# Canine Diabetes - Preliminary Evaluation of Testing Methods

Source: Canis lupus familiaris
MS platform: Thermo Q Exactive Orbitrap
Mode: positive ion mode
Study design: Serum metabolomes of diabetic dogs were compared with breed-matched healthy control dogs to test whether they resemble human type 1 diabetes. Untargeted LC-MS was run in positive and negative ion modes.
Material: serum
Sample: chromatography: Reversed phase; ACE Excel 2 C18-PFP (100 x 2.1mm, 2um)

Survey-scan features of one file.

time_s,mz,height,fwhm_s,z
154,141.9584,5.6e6,229,-
154,79.0179,3.5e6,225,-
168,160.1329,2.9e6,5,1
169,258.1078,2.4e6,4,1
170,139.0500,1.8e6,4,1
172,162.0579,2.9e6,4,-
177,294.1539,2.4e6,5,1
179,188.1277,1.1e7,6,1
180,194.0841,1.9e6,4,1
198,194.0841,2.2e6,4,1
201,182.0808,9.8e7,5,1
201,165.0543,8.6e6,5,1
201,188.1007,7.1e6,4,1
201,136.0755,5.4e6,5,1
201,204.0626,4.1e6,3,1
212,159.9688,3.1e6,206,-
222,164.0736,2.4e6,5,1
223,147.0471,3.3e6,5,1
223,204.1338,2.9e6,5,1
241,141.0520,1.6e6,5,1
272,204.1226,1.1e8,10,-
272,205.1258,1.1e7,10,1
273,88.0232,3.0e6,200,-
283,143.9966,2.3e6,237,1
297,100.0756,2.5e6,15,1
308,84.9597,1.7e6,194,-
319,102.9702,2.9e6,189,-
349,222.0789,2.1e6,5,1
352,182.9848,2.8e6,72,1
355,198.2086,2.3e7,5,2
355,132.4750,1.2e7,5,3
355,395.4098,1.8e6,5,1
356,229.1540,1.4e7,3,1
357,129.0439,1.6e6,5,-
360,202.1796,2.4e6,2,1
360,174.1233,1.1e7,3,1
361,188.1277,1.4e6,2,1
364,291.0690,2.3e6,4,1
365,137.0456,6.1e7,2,1
365,269.0872,3.2e7,2,1
366,248.1485,4.8e6,2,1
367,234.1152,4.7e7,3,1
367,130.0497,2.0e7,3,1
367,99.5311,7.9e6,96,-
367,256.0969,1.8e6,3,1
372,241.1540,1.5e6,6,1
373,284.0981,8.7e6,2,1
373,152.0564,3.0e6,2,1
373,306.0799,4.2e6,2,1
373,126.1006,2.8e6,3,-
374,172.1057,2.5e7,3,1
374,166.0859,6.9e8,3,1
374,120.0806,9.9e7,3,1
374,131.0490,3.2e6,3,1
374,103.0539,2.5e6,2,-
374,149.0594,4.3e6,3,-
374,83.0603,6.4e6,6,-
374,125.9861,4.6e6,353,-
374,188.0676,4.5e6,3,1
381,140.0452,2.3e7,2,1
381,256.0920,3.3e6,2,-
381,278.0740,2.0e6,3,1
383,212.0912,1.7e6,2,1
388,211.1071,3.7e6,2,1
389,209.0915,1.2e7,2,1
390,202.1433,1.3e7,2,1
397,220.1174,2.0e6,2,1
397,171.1124,1.6e6,3,1
399,217.1042,3.7e6,2,1
399,195.1222,3.0e6,2,1
400,98.5120,4.7e6,240,-
401,218.1381,1.7e7,2,1
403,202.1433,4.0e7,2,1
403,144.1016,1.7e6,2,1
404,216.1225,1.7e6,2,1
409,135.1014,2.4e6,2,1
409,157.0832,1.7e6,2,1
410,81.5205,4.8e6,39,-
411,177.1018,6.7e6,2,1
411,160.0754,6.6e6,2,1
413,207.0871,2.9e6,5,1
416,81.5204,5.0e6,6,-
416,229.0690,2.1e6,2,1
417,130.0649,6.8e6,3,1
418,81.5204,5.2e6,2,-
418,165.0577,1.5e6,2,1
420,81.5204,5.4e6,2,-
424,239.1482,3.5e6,2,1
424,261.1301,3.0e6,2,1
424,256.1747,2.5e6,2,1
424,81.5204,5.6e6,1,-
424,114.0912,4.5e6,3,1
424,210.0755,1.9e6,2,1
426,81.5204,5.6e6,1,-
426,160.0965,5.7e6,2,1
428,161.0627,8.4e6,2,1
428,178.0892,7.9e6,2,1
430,81.5204,5.7e6,3,-
431,130.0497,2.1e6,2,1
431,140.0679,1.5e6,25,1
